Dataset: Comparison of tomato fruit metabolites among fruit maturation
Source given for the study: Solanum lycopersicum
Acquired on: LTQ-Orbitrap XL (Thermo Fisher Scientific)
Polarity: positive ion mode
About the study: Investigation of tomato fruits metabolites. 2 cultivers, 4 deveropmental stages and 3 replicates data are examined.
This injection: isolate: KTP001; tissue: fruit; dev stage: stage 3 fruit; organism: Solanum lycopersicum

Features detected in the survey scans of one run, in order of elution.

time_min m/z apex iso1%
26.66 525.269 4.8e4 32
26.66 327.058 4.5e4 -
26.66 302.196 4.3e4 -
26.66 420.259 3.5e4 -
26.72 177.034 3.7e4 -
26.72 578.351 3.6e4 -
26.76 153.091 4.3e4 -
26.76 327.079 3.9e4 -
26.82 578.263 4.0e4 -
26.82 578.245 3.9e4 -
26.85 182.985 8.0e4 -
26.85 274.201 4.0e4 -
26.88 125.986 9.5e4 -
26.88 235.175 6.2e4 -
26.88 352.233 4.1e4 -
26.88 577.991 3.6e4 -
26.91 577.760 4.0e4 108
26.94 327.073 6.5e4 -
26.94 577.979 4.6e4 -
26.98 195.088 2.8e5 -
26.98 327.060 5.9e4 -
27.01 316.212 4.2e4 -
27.01 577.829 4.0e4 -
27.01 577.805 3.9e4 -
27.04 187.126 4.4e4 -
27.04 436.342 3.9e4 -
27.07 327.074 5.4e4 -
27.16 327.084 6.6e4 -
27.16 578.058 3.6e4 -
27.20 645.292 2.6e5 35
27.23 362.217 4.0e4 -
27.26 661.287 1.2e5 39
27.26 364.233 5.8e4 -
27.26 275.091 3.6e4 -
27.29 577.957 3.5e4 -
27.35 303.086 8.6e4 -
27.38 541.264 1.2e5 35
27.38 578.239 3.6e4 -
27.40 523.254 1.9e5 28
27.40 327.077 8.0e4 -
